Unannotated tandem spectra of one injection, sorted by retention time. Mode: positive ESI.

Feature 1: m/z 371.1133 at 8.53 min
strong (>30%): 285.0114 299.0641
medium (5-30%): 73.0522 91.0629 93.0747 95.0898 107.0904 109.1048 135.1227 147.1214 149.1377 167.0594 189.1659 267.0017 268.9828 281.0503 283.0313 286.0140 287.0101 300.0670 355.0743 369.3557

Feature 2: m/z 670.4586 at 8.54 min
strong (>30%): 117.0947 157.1274 175.1369 389.2160 389.2526 447.2954 505.3107 610.0806 610.7371 641.4413 641.9412 667.4951
medium (5-30%): 99.0848 186.1300 233.1782 331.1757 331.2123 419.2721 447.2525 563.3265 610.4061 621.4004

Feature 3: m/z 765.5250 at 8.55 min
strong (>30%): 99.0845 103.0439 108.0901 115.0792 117.0948 157.1258 175.1361 186.1290 233.1780
medium (5-30%): 87.0487 131.0750 137.1102 157.1065 313.1985 363.2906 389.2552 405.2159 505.3363 521.2960 579.3349 695.4174 753.4651

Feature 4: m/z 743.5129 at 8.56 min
strong (>30%): 87.0482 99.0846 103.0435 108.0901 115.0797 117.0951 137.1115 157.1249 175.1357 233.1764
medium (5-30%): 166.1321 186.1271 313.2008 389.2551 419.2241 447.2952 505.3413 563.3790 651.3946 709.4457 714.4816 741.4515

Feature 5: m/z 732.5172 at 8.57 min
strong (>30%): 99.0850 103.0429 108.0894 117.0948 137.1104 157.1265 175.1361 233.1768 329.2469 361.1870 419.2275 477.2724 535.3116 593.3487 651.3918 709.4384 729.4892
medium (5-30%): 87.0487 115.0790 147.0692 205.1113 505.3344

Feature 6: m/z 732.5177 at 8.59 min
strong (>30%): 99.0839 103.0445 108.0898 117.0959 147.0695 157.1267 175.1369 233.1777 361.1868 389.2531 419.2263 447.2942 477.2655 505.3389 535.3094 593.3528 651.3937 709.4356 710.4390 729.4824
medium (5-30%): 87.0487 729.9749

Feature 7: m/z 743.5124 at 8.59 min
strong (>30%): 87.0494 99.0850 108.0906 115.0789 117.0950 157.1266 175.1365 186.1270 233.1783 313.2012 389.2545
medium (5-30%): 103.0436 131.0747 137.1107 371.2416 419.2285 447.2959 477.2673 563.3693 593.3521 651.3918 709.4322

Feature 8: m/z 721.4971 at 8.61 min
strong (>30%): 87.0485 108.0906 115.0794 117.0953 175.1365 233.1785
medium (5-30%): 99.0845 103.0437 157.1057 157.1272 186.1270 389.2509 433.2477 447.2968 491.2816 505.3406 549.3218 665.4073 692.4818 718.4572 718.7933 719.5338

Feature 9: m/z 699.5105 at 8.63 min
strong (>30%): 87.0482 99.0841 108.0906 115.0802 117.0950 137.1100 157.1250 166.1308 175.1371 233.1756 697.4254
medium (5-30%): 101.0999 133.0884 161.0839 177.1139 306.2778 313.2011 447.3004 639.4199 639.7625 697.0799 697.7497

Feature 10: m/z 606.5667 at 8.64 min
strong (>30%): 367.3378 369.3535 385.3484 403.3593
medium (5-30%): 95.0900 109.1054 121.1043 135.1210 147.1205 149.1360 161.1357 189.1665 191.1831 203.1835 205.1973 217.1982 243.2128 257.2300 285.2596 370.3590 386.3517 404.3638

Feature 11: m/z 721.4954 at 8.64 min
strong (>30%): 108.0902 115.0797 117.0949 157.1256 175.1357 233.1784
medium (5-30%): 87.0490 99.0855 103.0403 131.0777 157.1066 291.2216 347.2023 375.2049 447.2861 521.3332 637.4200 695.4589 718.1158 719.1290 719.4645 719.4999

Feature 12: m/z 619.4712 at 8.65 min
strong (>30%): 87.0485 115.0781 117.0952 157.1251 477.9868 540.0098 558.0187
medium (5-30%): 89.0641 99.0852 108.0889 133.0909 137.1110 166.1330 175.1352 233.1800 393.9764 413.9763 415.9694 447.3011 455.9957 475.9913 617.4739

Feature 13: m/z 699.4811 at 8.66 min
strong (>30%): 99.0858 108.0885 115.0787 117.0583 117.0944 133.0891 157.1261 175.1375 233.1785 306.2810 389.2134 639.7592 670.4579 670.9612 697.0946 697.4196 697.7619
medium (5-30%): 89.0651 331.1734 389.2557 505.3013 651.4257

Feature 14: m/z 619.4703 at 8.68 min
strong (>30%): 117.0947 319.2255 321.2400 477.9907 540.0057
medium (5-30%): 87.0486 108.0907 115.0796 157.1273 175.1362 186.1239 351.9659 393.9760 413.9758 447.2946 455.9867 475.9917 558.0219 616.0566 616.4148 617.4324 617.4776

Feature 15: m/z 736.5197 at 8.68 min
strong (>30%): 99.0842 115.0801 117.0945 175.1358 186.1268 233.1801 380.2464 389.2566 409.2705 438.2889 447.2965 467.3094 496.3300 505.3324 554.3731 699.4662
medium (5-30%): 108.0895 438.7841 467.8137 496.8331 525.3483 563.3657

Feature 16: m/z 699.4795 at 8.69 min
strong (>30%): 108.0896 117.0607 117.0956 157.1061 157.1264 175.1348 186.1288 233.1795 313.2031 331.2106 389.2514 447.2623 505.3262 563.3397 639.4283 644.0945 670.4612 670.9601 671.4683 697.0912 697.4202 697.7523

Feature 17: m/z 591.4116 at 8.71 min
strong (>30%): 87.0482 89.0653 115.0796 117.0945 175.1357 177.1163 233.1781 313.2020 331.2134 389.2545 393.2142 437.2368 447.2984 495.2771 505.3156 527.3309 553.3235 567.3416 585.3722 588.3778 589.3873 589.6882

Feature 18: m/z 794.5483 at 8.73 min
strong (>30%): 99.0843 108.0892 115.0807 117.0948 137.1117 157.1257 175.1362 233.1767 791.5107 791.8486 792.1771
medium (5-30%): 87.0492 103.0425 157.1057 166.1338 186.1258 389.2499 447.2906 463.2567 505.3416 695.4167 792.5114

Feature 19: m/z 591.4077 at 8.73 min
strong (>30%): 81.0754 99.0852 117.0948 133.1054 175.1383 177.1158 313.2044 331.2113 371.2410 389.2544 393.2077 447.2923 495.2771 505.3340 563.3747 567.3389 588.6290 588.8829 589.3893
medium (5-30%): 440.2691 469.2835 589.0392

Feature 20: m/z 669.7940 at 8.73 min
strong (>30%): 87.0476 89.0629 117.0956 133.0903 175.1339 610.0784 610.4138 610.7443 614.7443 667.4349 667.7340 668.0665
medium (5-30%): 86.1032 99.0858 108.0910 115.0799 157.1263 305.1598 389.2392 447.2904 505.3395 615.4197

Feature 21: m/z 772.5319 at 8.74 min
strong (>30%): 87.0487 99.0852 108.0901 117.0951 157.1262 175.1372 233.1782
medium (5-30%): 103.0438 115.0800 137.1109 147.0693 157.1098 291.2167 361.1808 389.2532 447.2944 477.2767 535.3090 651.3951 709.4378 743.5022 744.0099

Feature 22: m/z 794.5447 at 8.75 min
strong (>30%): 99.0850 108.0899 115.0800 117.0953 137.1111 157.1249 175.1357 233.1768 389.2543 447.2930 505.3345 753.4633 791.5131 791.8520
medium (5-30%): 87.0487 133.0899 186.1286 215.1501 313.1981 637.3854 792.1833 792.5200

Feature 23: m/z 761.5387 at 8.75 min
strong (>30%): 99.0855 103.0426 117.0946 157.1276 175.1363 361.1855 419.2288 477.2699 535.3097 593.3480 651.3928 709.4358 758.5031 759.0085 759.5175 759.8558
medium (5-30%): 87.0479 147.0694 205.1113 389.2561 652.3986 757.9847

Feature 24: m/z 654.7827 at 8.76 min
strong (>30%): 99.0834 115.0791 117.0948 133.0905 175.1372 233.1782 447.2944 595.3945 595.7365 652.0685 653.0614
medium (5-30%): 157.1268 389.2505 391.2262 419.2668 477.3068 505.3405 535.3427 596.0647 596.4044 652.4206 652.7462

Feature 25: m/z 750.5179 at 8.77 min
strong (>30%): 747.4846 747.8193 748.1556 748.4871
medium (5-30%): 87.0485 99.0838 103.0423 108.0901 115.0787 117.0939 118.0984 137.1103 157.1261 175.1369 233.1779 375.2014 389.2543 433.2470 505.3363 665.4075 721.4982 748.8207

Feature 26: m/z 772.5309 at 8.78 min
strong (>30%): 115.0809 117.0957 157.1263 175.1376 233.1785
medium (5-30%): 87.0502 99.0845 103.0429 108.0903 133.0893 157.1072 186.1277 331.2115 361.1895 389.2532 447.2977 505.3357 535.3091 563.3793 593.3501 709.4361 743.5088

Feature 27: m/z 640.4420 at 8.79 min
strong (>30%): 87.0487 115.0788 117.0951 133.0893 157.1262 175.1377 233.1728 389.2491 637.4052 637.7330 638.0712 638.3934 638.7200
medium (5-30%): 186.1263 313.1996 331.2087 433.2412 447.2953 505.3402 540.3462 583.3333 585.7250

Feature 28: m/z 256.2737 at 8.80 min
strong (>30%): 83.0904 84.0860 238.2550
medium (5-30%): 69.0768 70.0709 95.0901 97.1099 98.1037 126.1310 239.2616

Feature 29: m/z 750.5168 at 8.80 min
strong (>30%): 747.4855 747.8194 748.1549 748.4891
medium (5-30%): 99.0844 103.0437 108.0905 115.0792 117.0951 175.1364 186.1260 233.1782 389.2524 447.2920 491.2845 505.3314 563.3765 665.4135 688.1185 693.4648 733.1458 748.8231

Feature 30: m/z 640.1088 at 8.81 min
strong (>30%): 87.0480 89.0649 99.0848 117.0949 133.0888 157.1259 166.0961 175.1374 233.1754 389.2505 447.2957 525.2900 563.3751 621.4177 637.3967 637.7275 638.3875
medium (5-30%): 115.0788 144.0831 583.3347 597.3481 638.0689

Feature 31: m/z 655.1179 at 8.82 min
strong (>30%): 87.0504 117.0950 175.1362 389.2551 447.2941 505.3360 563.3763 621.4201 653.0629 653.3915
medium (5-30%): 99.0851 115.0798 133.0906 157.1256 233.1761 313.2003 331.2114 371.2385 448.2888 487.3208 506.3396 600.4045

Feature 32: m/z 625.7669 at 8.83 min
strong (>30%): 117.0948 622.0297 623.0338
medium (5-30%): 87.0484 89.0646 115.0796 133.0906 175.1362 177.1160 313.1982 331.2088 389.2473 447.2930 481.2666 505.3371 539.3005 540.0046 541.0087 563.3741 622.7231 623.4703 624.0358

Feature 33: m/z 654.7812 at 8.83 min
strong (>30%): 87.0485 99.0868 108.0907 117.0950 157.1280 175.1364 233.1799 331.2086 389.2527 447.2910 505.3370 563.3750 621.4178 653.0651
medium (5-30%): 101.1025 115.0813 133.0908 137.1098 157.1072 600.0717 603.4133 641.3672

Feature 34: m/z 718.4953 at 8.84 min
strong (>30%): 87.0478 99.0840 117.0581 117.0949 133.0893 157.1277 175.1352 233.1780 389.2193 447.2641 505.3015 563.3417 621.3830 659.1050 679.4254 714.9788 715.4617 716.4301 716.7662
medium (5-30%): 175.1004 506.3038 664.4255

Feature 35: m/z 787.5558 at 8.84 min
strong (>30%): 87.0479 99.0854 115.0788 117.0953 157.1268 175.1360 233.1779 389.2535 447.2914 733.1561
medium (5-30%): 133.0899 215.1503 313.2003 331.2145 424.2759 482.3153 482.8235 511.3340 540.3605 563.3745 621.4206 733.4756

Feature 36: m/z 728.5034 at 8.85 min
strong (>30%): 87.0494 108.0914 115.0794 117.0940 137.1118 157.1260 175.1363 233.1767 389.2541 447.2951 563.3768 621.4008 699.4803 699.9872 703.7906
medium (5-30%): 99.0852 166.1329 331.2115 447.2608 505.3054 505.3351 563.3420

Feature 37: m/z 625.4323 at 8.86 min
strong (>30%): 622.0294
medium (5-30%): 117.0950 540.0034 623.0330
weak (<5%): 558.0141

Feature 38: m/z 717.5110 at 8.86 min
strong (>30%): 99.0840 115.0799 117.0586 117.0953 157.1248 175.1369 389.2159 447.2581 505.3004 563.3422 621.3832 679.4278 714.9778
medium (5-30%): 175.0994 177.1172 233.1773 313.2023 331.2068 389.2531 506.2983 659.0972 714.4708

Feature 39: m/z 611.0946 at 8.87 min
strong (>30%): 87.0488 115.0783 117.0952 133.0893 175.1368 233.1771 389.2533 437.2359 447.2964 495.2821 505.3311 553.3232 609.3433
medium (5-30%): 157.1231 177.1168 313.2017 349.1876 371.2444 563.3719 609.0382

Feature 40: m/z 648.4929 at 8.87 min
strong (>30%): 87.0491 99.0851 108.0912 115.0810 117.0953 133.0910 137.1105 157.1265 175.1359 233.1793 389.2548 447.2933 625.4109 625.7444 626.0798 645.0829 645.4197
medium (5-30%): 89.0630 101.0983 505.3396 645.7583 646.0814

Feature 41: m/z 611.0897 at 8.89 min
strong (>30%): 117.0948 133.0904 175.1361 331.2103 389.2532 447.2945 505.3347 609.0343 609.3494
medium (5-30%): 87.0493 99.0841 157.1270 177.1172 233.1800 313.2042 437.2399 440.2721 509.3015 553.3244 556.3522 563.3771 567.3370

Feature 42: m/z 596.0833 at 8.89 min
strong (>30%): 87.0485 89.0633 99.0843 115.0789 117.0955 133.0888 157.1274 175.1376 177.1181 233.1748 313.1996 331.2090 389.2500 393.2114 429.2847 447.2902 451.2531 509.2943 563.3683 567.3370 593.3704 594.3555

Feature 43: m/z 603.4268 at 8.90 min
strong (>30%): 117.0950 175.1358 389.2513 505.3316 600.7178 601.0517 601.3868 601.7192
medium (5-30%): 87.0484 89.0645 99.0840 108.0921 115.0799 133.0884 157.1253 313.2018 331.2128 393.2106 440.2697 447.2964 498.3125 567.3311

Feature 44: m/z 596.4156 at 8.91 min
strong (>30%): 87.0477 99.0859 115.0798 117.0921 133.0901 157.1298 175.1370 177.1136 233.1771 313.2022 331.2116 349.1863 371.2367 389.2505 393.2128 447.2913 476.2999 505.3335 509.2955 563.3751 567.3331 581.3528

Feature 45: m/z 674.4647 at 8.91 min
strong (>30%): 670.9582 671.4586
medium (5-30%): 87.0489 99.0849 115.0776 117.0945 133.0896 157.1254 175.1353 177.1161 233.1786 447.2834 614.7412 615.0828 615.4164 619.7512 641.4323 670.4630 671.2142 671.9615 672.4058 672.7397

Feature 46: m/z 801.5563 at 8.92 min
strong (>30%): 87.0481 99.0844 108.0901 115.0793 117.0947 157.1069 157.1257 175.1366 186.1255 233.1776 389.2495 419.2285 447.2940 535.3137 709.4286
medium (5-30%): 166.1317 361.1842 505.3343 621.4207 651.3997 767.4799 781.8591

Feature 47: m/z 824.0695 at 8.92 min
strong (>30%): 87.0468 99.0843 108.0903 117.0947 157.1263 175.1362 233.1789 389.2560 447.2939 767.1655 822.5411
medium (5-30%): 115.0792 137.1097 157.1065 186.1253 331.2102 505.3306 521.2932 563.3821 767.4909 811.4976 822.2267

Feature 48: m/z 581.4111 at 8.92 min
strong (>30%): 117.0950 133.0900 157.1218 299.1411 349.1819 389.2529 447.2934 505.3368 563.3732
medium (5-30%): 87.0496 89.0652 99.0845 115.0797 175.1382 233.1763 313.2056 331.2151 371.2427 407.2250 465.2686 523.3137 579.3724

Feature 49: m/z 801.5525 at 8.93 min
strong (>30%): 87.0487 108.0915 115.0796 117.0946 157.1248 175.1362 233.1755 447.2943 505.3362
medium (5-30%): 99.0846 103.0435 186.1270 291.2212 361.1825 389.2515 419.2318 475.3108 477.2761 593.3560 621.4153 709.4438 767.4830

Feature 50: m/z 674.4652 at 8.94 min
strong (>30%): 117.0959 670.9594 671.4592 672.4062 672.7387
medium (5-30%): 87.0488 99.0827 115.0788 133.0901 175.1379 177.1159 233.1810 389.2507 447.2895 614.7512 615.0764 615.4182 619.7463 671.1959 671.7497 671.9622 672.0870

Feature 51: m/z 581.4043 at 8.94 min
strong (>30%): 299.1424
medium (5-30%): 87.0509 99.0842 108.0907 115.0812 117.0950 133.0927 157.1252 175.1378 177.1165 300.1443 313.1979 349.1806 371.2477 389.2552 407.2327 447.2969 465.2701 505.3324 506.3342 523.3084 537.3253

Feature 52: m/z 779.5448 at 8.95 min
strong (>30%): 87.0484 99.0858 108.0896 115.0792 117.0953 157.1255 175.1361 233.1792 447.2955
medium (5-30%): 137.1111 157.1092 186.1271 291.2221 331.2102 389.2558 505.3341 549.3229 563.3809 621.4216 665.4089 723.4594 776.5063

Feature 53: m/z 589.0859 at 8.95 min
strong (>30%): 299.1426 300.1449 586.0422 586.3769
medium (5-30%): 87.0494 99.0852 117.0956 133.0894 175.1370 177.1162 233.1780 301.1482 313.1974 349.1867 389.2547 407.2244 447.2940 476.2948 505.3318 581.3604 586.7117 587.4511

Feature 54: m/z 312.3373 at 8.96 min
strong (>30%): 88.0800
medium (5-30%): 121.0312 122.0638 151.0408 167.0395

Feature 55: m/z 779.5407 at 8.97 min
strong (>30%): 108.0903 117.0951 157.1253 175.1362 233.1789 389.2508 447.2966
medium (5-30%): 87.0489 99.0851 103.0442 115.0781 157.1072 166.1320 186.1274 505.3392 549.3268 607.3710 621.4233 665.4065 751.0113 776.1603 776.5108

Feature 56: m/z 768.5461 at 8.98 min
strong (>30%): 765.5154 766.0197 766.8329
medium (5-30%): 99.0846 103.0435 115.0795 117.0960 157.1249 175.1361 313.2019 375.2048 389.2520 433.2423 491.2851 549.3247 607.3674 665.4123 707.4736 712.7917 723.4485 766.5222 767.0116

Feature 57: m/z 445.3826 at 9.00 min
strong (>30%): 165.0943
medium (5-30%): 97.1070 111.1239 135.1245 136.0908 149.1009 164.0859 166.0960 175.1127 177.0949 187.1140 191.1069 205.1259 206.1278 217.1259 219.1432 427.3607 428.3665 429.3684 443.3311

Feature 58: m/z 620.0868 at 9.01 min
strong (>30%): 117.0956 477.9850 505.3337 540.0077 558.0190
medium (5-30%): 87.0474 89.0643 99.0848 115.0797 133.0899 157.1246 175.1352 269.9387 331.2081 389.2541 393.9698 415.9671 447.2977 455.9857 475.9934 563.3784 617.4752

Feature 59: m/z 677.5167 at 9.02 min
strong (>30%): 674.1075 674.4432 674.7773
medium (5-30%): 87.0489 99.0853 108.0898 115.0795 117.0953 157.1255 175.1378 233.1795 675.1141 675.4471
weak (<5%): 103.0429

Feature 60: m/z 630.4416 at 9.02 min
strong (>30%): 87.0491 89.0635 99.0841 115.0789 117.0945 133.0896 157.1257 175.1355 177.1159 233.1775 331.2184 389.2468 437.2401 447.2981 505.3307 553.3206 611.3662 627.3965 627.7217 628.4019 628.6555 628.9028

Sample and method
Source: Mus musculus
Mass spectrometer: impact
Study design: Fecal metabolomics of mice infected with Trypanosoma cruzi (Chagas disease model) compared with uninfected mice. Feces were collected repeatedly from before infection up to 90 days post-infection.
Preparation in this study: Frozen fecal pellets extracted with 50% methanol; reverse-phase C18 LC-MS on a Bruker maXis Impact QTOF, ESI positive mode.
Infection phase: post
Method: LC-MS C18 positive ESI, maXis Impact
Latitude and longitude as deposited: 32.84 N, 117.26 W
Health: healthy
Treatment: uninfected control
Time: day 24 post-infection
Extract: 50% methanol
Material: feces
